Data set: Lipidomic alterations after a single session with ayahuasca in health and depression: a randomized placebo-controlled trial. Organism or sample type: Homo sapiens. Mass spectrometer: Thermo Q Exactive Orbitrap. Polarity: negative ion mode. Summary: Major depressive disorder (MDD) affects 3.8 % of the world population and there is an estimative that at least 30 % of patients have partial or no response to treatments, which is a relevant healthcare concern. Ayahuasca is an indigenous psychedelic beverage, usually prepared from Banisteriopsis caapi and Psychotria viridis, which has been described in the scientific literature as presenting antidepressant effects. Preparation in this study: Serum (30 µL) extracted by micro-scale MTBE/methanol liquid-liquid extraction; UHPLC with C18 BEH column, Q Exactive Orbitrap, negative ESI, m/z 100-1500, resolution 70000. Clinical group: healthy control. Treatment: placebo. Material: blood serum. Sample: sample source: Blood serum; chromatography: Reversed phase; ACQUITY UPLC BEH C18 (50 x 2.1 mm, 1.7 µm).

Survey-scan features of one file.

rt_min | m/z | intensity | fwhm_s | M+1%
13.35 | 522.9684 | 3.1e5 | 12 | -
13.35 | 183.0330 | 2.8e5 | 14 | -
13.35 | 216.9858 | 2.7e5 | 4 | -
13.35 | 328.8846 | 2.3e5 | 10 | -
13.36 | 309.0317 | 4.8e5 | 24 | -
13.36 | 254.9610 | 4.1e5 | 19 | -
13.36 | 313.1293 | 2.3e5 | 4 | -
13.36 | 141.0622 | 1.9e5 | 20 | -
13.36 | 347.1712 | 1.5e5 | 5 | -
13.37 | 129.9757 | 3.9e5 | 14 | -
13.37 | 519.0313 | 3.4e5 | 14 | -
13.37 | 208.9347 | 3.2e5 | 14 | -
13.37 | 256.9460 | 2.9e5 | 11 | -
13.37 | 151.0399 | 2.9e5 | 6 | -
13.37 | 434.9806 | 2.7e5 | 6 | -
13.37 | 357.9682 | 2.7e5 | 16 | -
13.37 | 662.9717 | 2.4e5 | 10 | -
13.37 | 678.9558 | 2.3e5 | 10 | -
13.37 | 454.9410 | 2.0e5 | 7 | -
13.38 | 373.0103 | 4.8e5 | 16 | -
13.38 | 178.9429 | 4.4e5 | 11 | -
13.38 | 452.2944 | 4.2e5 | 24 | -
13.38 | 213.0769 | 3.9e5 | 33 | -
13.38 | 416.9741 | 3.7e5 | 23 | -
13.38 | 301.0021 | 3.1e5 | 20 | -
13.38 | 270.9751 | 3.0e5 | 10 | -
13.38 | 412.8957 | 3.0e5 | 9 | -
13.38 | 352.9777 | 2.9e5 | 9 | -
13.38 | 692.9976 | 2.4e5 | 6 | -
13.38 | 506.9549 | 2.2e5 | 11 | -
13.38 | 222.9763 | 2.0e5 | 6 | -
13.38 | 473.2387 | 1.8e5 | 10 | -
13.39 | 462.9694 | 4.7e5 | 12 | -
13.39 | 178.9782 | 4.6e5 | 50 | -
13.39 | 427.0019 | 4.4e5 | 12 | -
13.39 | 509.0049 | 4.0e5 | 10 | -
13.39 | 342.9488 | 3.9e5 | 13 | -
13.39 | 613.0019 | 3.2e5 | 13 | -
13.39 | 560.9880 | 2.9e5 | 13 | -
13.39 | 229.0446 | 2.4e5 | 18 | -
13.39 | 412.9500 | 2.3e5 | 7 | -
13.39 | 623.9753 | 2.2e5 | 18 | -
13.39 | 255.9489 | 2.1e5 | 10 | -
13.39 | 260.9458 | 2.1e5 | 8 | -
13.39 | 764.9746 | 1.9e5 | 9 | -
13.39 | 516.9844 | 1.8e5 | 3 | -
13.41 | 346.0005 | 3.0e5 | 7 | -
13.41 | 401.9993 | 3.0e5 | 17 | -
13.41 | 180.9400 | 2.1e5 | 8 | -
13.41 | 213.1134 | 2.1e5 | 4 | -
13.42 | 216.9887 | 4.6e5 | 11 | -
13.42 | 351.0160 | 4.0e5 | 9 | -
13.42 | 832.9128 | 3.2e5 | 12 | -
13.42 | 592.9201 | 2.9e5 | 4 | -
13.42 | 189.0072 | 2.9e5 | 13 | -
13.42 | 830.9212 | 2.8e5 | 14 | -
13.42 | 433.0188 | 2.7e5 | 14 | -
13.42 | 666.9937 | 1.8e5 | 6 | -
13.42 | 216.9784 | 1.6e5 | 7 | -
13.43 | 650.9513 | 5.2e5 | 11 | -
13.43 | 688.9882 | 5.2e5 | 8 | -
13.43 | 352.9447 | 4.9e5 | 16 | -
13.43 | 518.9654 | 4.6e5 | 9 | -
13.43 | 738.9610 | 3.7e5 | 16 | -
13.43 | 750.9083 | 3.4e5 | 8 | -
13.43 | 580.9690 | 3.4e5 | 15 | -
13.43 | 636.9745 | 3.0e5 | 10 | -
13.43 | 464.9699 | 2.4e5 | 9 | -
13.43 | 452.9398 | 2.4e5 | 7 | -
13.43 | 215.1290 | 2.2e5 | 7 | -
13.43 | 346.9607 | 2.0e5 | 6 | -
13.43 | 461.0056 | 1.4e5 | 7 | -
13.44 | 610.9951 | 4.5e5 | 10 | -
13.44 | 434.9477 | 4.3e5 | 13 | -
13.44 | 748.9199 | 4.2e5 | 11 | -
13.44 | 552.9700 | 4.1e5 | 10 | -
13.44 | 590.9385 | 3.9e5 | 10 | -
13.44 | 584.9911 | 2.9e5 | 7 | -
13.44 | 570.9268 | 2.3e5 | 5 | -
13.44 | 503.0246 | 2.0e5 | 12 | -
13.44 | 467.2869 | 2.0e5 | 5 | -
13.46 | 732.9414 | 4.0e5 | 9 | -
13.46 | 361.9894 | 3.7e5 | 12 | -
13.46 | 542.9912 | 3.3e5 | 12 | -
13.46 | 363.0075 | 3.2e5 | 13 | -
13.46 | 206.9803 | 3.1e5 | 13 | -
13.46 | 510.9180 | 3.0e5 | 17 | -
13.46 | 395.9828 | 2.1e5 | 10 | -
13.46 | 264.1606 | 2.1e5 | 5 | -
13.46 | 172.1423 | 1.8e5 | 5 | -
13.46 | 218.0427 | 1.7e5 | 12 | -
13.46 | 197.0821 | 1.4e5 | 5 | -
13.47 | 672.9338 | 4.9e5 | 12 | -
13.47 | 472.9689 | 4.9e5 | 10 | -
13.47 | 502.9885 | 3.2e5 | 9 | -
13.47 | 425.0402 | 3.0e5 | 12 | -
13.47 | 188.0103 | 2.9e5 | 12 | -
13.47 | 443.9930 | 2.8e5 | 7 | -
13.47 | 896.9476 | 2.7e5 | 4 | -
13.47 | 640.9788 | 2.4e5 | 6 | -
13.47 | 785.0067 | 2.1e5 | 17 | -
13.47 | 758.9580 | 1.9e5 | 7 | -
13.47 | 330.9472 | 1.7e5 | 7 | -
13.48 | 336.9665 | 4.3e5 | 15 | -
13.48 | 618.9769 | 4.0e5 | 15 | -
13.48 | 508.9372 | 3.1e5 | 6 | -
13.48 | 583.0293 | 2.6e5 | 11 | -
13.48 | 912.9223 | 2.6e5 | 4 | -
13.48 | 345.0342 | 2.6e5 | 14 | -
13.48 | 352.9180 | 2.2e5 | 9 | -
13.48 | 199.1339 | 2.2e5 | 6 | -
13.49 | 344.0384 | 4.7e5 | 12 | -
13.49 | 380.0045 | 4.2e5 | 4 | -
13.49 | 814.9432 | 4.2e5 | 9 | -
13.49 | 498.9652 | 3.8e5 | 10 | -
13.49 | 630.9579 | 2.5e5 | 12 | -
13.49 | 194.9279 | 2.4e5 | 8 | -
13.49 | 159.0147 | 2.3e5 | 7 | -
13.49 | 433.2076 | 2.1e5 | 15 | -
13.49 | 683.0096 | 2.0e5 | 7 | -
13.49 | 553.9717 | 2.0e5 | 6 | -
13.49 | 236.9713 | 1.8e5 | 21 | -
13.49 | 375.2388 | 1.8e5 | 9 | -
13.50 | 854.9757 | 5.0e5 | 14 | -
13.50 | 157.0355 | 3.2e5 | 14 | -
13.50 | 617.9585 | 3.1e5 | 6 | -
13.50 | 421.0508 | 2.6e5 | 17 | -
13.50 | 276.9312 | 2.5e5 | 7 | -
13.50 | 459.2598 | 2.2e5 | 10 | -
13.50 | 700.9800 | 2.2e5 | 12 | -
13.50 | 478.2293 | 1.7e5 | 11 | -
13.52 | 376.9872 | 5.0e5 | 15 | 35
13.52 | 536.9745 | 4.4e5 | 9 | -
13.52 | 127.9964 | 1.7e5 | 20 | -
13.53 | 204.0263 | 4.4e5 | 25 | -
13.53 | 682.0121 | 3.8e5 | 9 | -
13.53 | 415.1969 | 2.5e5 | 15 | -
13.53 | 429.2130 | 1.9e5 | 12 | -
13.53 | 413.2179 | 1.8e5 | 12 | -
13.53 | 385.1864 | 1.5e5 | 10 | -
13.54 | 473.2755 | 2.8e5 | 20 | -
13.54 | 375.2022 | 2.4e5 | 11 | -
13.54 | 489.2695 | 2.0e5 | 7 | -
13.54 | 287.1138 | 1.8e5 | 8 | -
13.54 | 399.2021 | 1.6e5 | 7 | -
13.55 | 431.2284 | 3.4e5 | 14 | -
13.55 | 202.9969 | 3.3e5 | 17 | -
13.55 | 189.9795 | 2.9e5 | 28 | -
13.55 | 503.2860 | 2.8e5 | 8 | -
13.55 | 457.2806 | 1.9e5 | 8 | -
13.55 | 220.0105 | 1.9e5 | 13 | -
13.55 | 327.1807 | 1.8e5 | 11 | -
13.55 | 543.2825 | 1.6e5 | 12 | -
13.55 | 313.1294 | 1.5e5 | 7 | -
13.55 | 271.2279 | 1.4e5 | 7 | -
13.56 | 217.0200 | 3.5e5 | 18 | -
13.56 | 141.0111 | 3.2e5 | 10 | -
13.56 | 451.2106 | 2.3e5 | 7 | -
13.56 | 473.2391 | 1.9e5 | 12 | -
13.56 | 343.1763 | 1.7e5 | 10 | -
13.56 | 137.0606 | 1.2e5 | 6 | -
13.58 | 409.1634 | 2.7e5 | 9 | -
13.58 | 333.1554 | 2.6e5 | 12 | -
13.58 | 365.1369 | 2.6e5 | 12 | -
13.58 | 445.2441 | 2.4e5 | 13 | -
13.58 | 417.2491 | 2.2e5 | 12 | -
13.58 | 487.2908 | 1.5e5 | 9 | -
13.58 | 153.0919 | 1.3e5 | 17 | -
13.59 | 371.2073 | 2.7e5 | 21 | -
13.59 | 362.0154 | 2.2e5 | 5 | -
13.59 | 167.0712 | 1.2e5 | 13 | -
13.60 | 345.1553 | 2.8e5 | 16 | -
13.60 | 675.9938 | 2.3e5 | 4 | -
13.60 | 468.3068 | 1.6e5 | 4 | -
13.60 | 228.2049 | 1.6e5 | 7 | -
13.60 | 436.1823 | 1.5e5 | 7 | -
13.60 | 345.1918 | 1.5e5 | 12 | -
13.60 | 139.0764 | 1.3e5 | 12 | -
13.61 | 224.9927 | 5.0e5 | 26 | -
13.61 | 264.9460 | 5.0e5 | 18 | -
13.61 | 403.1971 | 2.1e5 | 11 | -
13.61 | 444.2620 | 1.9e5 | 4 | -
13.61 | 401.1812 | 1.6e5 | 12 | -
13.61 | 341.1967 | 1.4e5 | 6 | -
13.61 | 487.2554 | 1.3e5 | 4 | -
13.61 | 347.1710 | 1.3e5 | 5 | -
13.61 | 230.0279 | 1.1e5 | 16 | -
13.61 | 122.0327 | 1.0e5 | 5 | -
13.63 | 219.9989 | 4.1e5 | 18 | -
13.63 | 231.0871 | 3.2e5 | 12 | -
13.63 | 475.2547 | 2.7e5 | 12 | -
13.63 | 299.1497 | 2.3e5 | 10 | -
13.63 | 517.3015 | 1.9e5 | 9 | -
13.63 | 429.2490 | 1.9e5 | 12 | -
13.63 | 213.1135 | 1.8e5 | 9 | -
13.63 | 547.3126 | 1.6e5 | 9 | -
13.63 | 475.2910 | 1.5e5 | 10 | -
13.63 | 491.2855 | 1.5e5 | 5 | -
13.64 | 141.0111 | 3.7e5 | 8 | -
13.64 | 206.9804 | 2.3e5 | 7 | -
13.64 | 215.1289 | 2.1e5 | 14 | -
13.64 | 594.3123 | 1.9e5 | 7 | -
13.64 | 489.2703 | 1.6e5 | 7 | -
13.64 | 383.0142 | 1.5e5 | 6 | -
13.64 | 345.2281 | 1.5e5 | 12 | -
13.64 | 461.2391 | 1.1e5 | 4 | -
13.65 | 552.2658 | 1.5e5 | 12 | -
13.65 | 536.2712 | 1.1e5 | 4 | -
13.66 | 363.2023 | 1.7e5 | 12 | -
13.66 | 422.9349 | 9.4e4 | 4 | -
13.68 | 449.0976 | 1.2e5 | 9 | -
13.68 | 172.1059 | 1.1e5 | 13 | -
13.69 | 265.1481 | 4.7e5 | 4 | -
13.69 | 340.2029 | 3.4e5 | 5 | -
13.69 | 136.8629 | 3.0e5 | 12 | -
13.69 | 427.2334 | 2.2e5 | 5 | -
13.69 | 381.3372 | 1.3e5 | 7 | -
13.69 | 216.9704 | 1.2e5 | 3 | -
13.69 | 159.0148 | 1.1e5 | 5 | -
13.70 | 141.0619 | 1.6e5 | 9 | -
13.70 | 141.0244 | 1.5e5 | 12 | -
13.70 | 204.9936 | 1.3e5 | 11 | -
13.70 | 261.1339 | 1.1e5 | 11 | -
13.71 | 171.0273 | 1.9e5 | 7 | -
13.71 | 231.1235 | 8.6e4 | 9 | -
13.72 | 215.0100 | 3.6e5 | 19 | -
13.72 | 247.0134 | 3.0e5 | 7 | -
13.72 | 173.0817 | 2.9e5 | 8 | -
13.72 | 125.9002 | 2.8e5 | 15 | -
13.72 | 224.0230 | 1.0e5 | 9 | -
13.72 | 188.0050 | 9.7e4 | 6 | -
13.72 | 211.0977 | 9.0e4 | 16 | -
13.72 | 351.0157 | 8.7e4 | 3 | -
13.73 | 141.0114 | 3.7e5 | 10 | -
13.73 | 216.9144 | 1.6e5 | 6 | -
13.73 | 158.9887 | 1.1e5 | 12 | -
13.75 | 174.0018 | 3.5e5 | 6 | -
13.75 | 311.2954 | 1.0e5 | 11 | -
13.75 | 213.0154 | 8.6e4 | 12 | -
13.75 | 201.1496 | 8.2e4 | 9 | -
13.76 | 358.9344 | 3.9e5 | 5 | -
13.76 | 352.9171 | 3.7e5 | 6 | -
13.76 | 434.9197 | 3.1e5 | 4 | -
13.76 | 178.9505 | 1.7e5 | 7 | -
13.76 | 336.9398 | 1.0e5 | 4 | -
13.76 | 226.1450 | 1.0e5 | 13 | -
13.76 | 103.0401 | 8.6e4 | 8 | -
13.76 | 292.9050 | 8.5e4 | 7 | -
13.76 | 371.2072 | 7.9e4 | 9 | -
13.77 | 200.9451 | 5.2e5 | 6 | -
13.77 | 282.9477 | 1.9e5 | 4 | -
13.77 | 440.9372 | 1.8e5 | 4 | -
13.77 | 260.9536 | 1.5e5 | 4 | -
13.77 | 333.1553 | 9.0e4 | 6 | -
13.78 | 178.9631 | 2.8e5 | 5 | -
13.78 | 197.9631 | 2.1e5 | 6 | -
13.78 | 516.9224 | 1.3e5 | 4 | -
13.78 | 216.9094 | 1.2e5 | 4 | -
13.78 | 140.9732 | 1.0e5 | 10 | -
13.80 | 260.8734 | 8.9e4 | 4 | -
13.81 | 299.2226 | 7.7e4 | 4 | -
13.82 | 225.7959 | 8.1e4 | 4 | -
13.83 | 147.9629 | 1.5e5 | 10 | -
13.85 | 470.2812 | 8.9e4 | 4 | -
13.85 | 294.1790 | 8.1e4 | 7 | -
13.91 | 241.0387 | 7.5e4 | 12 | -
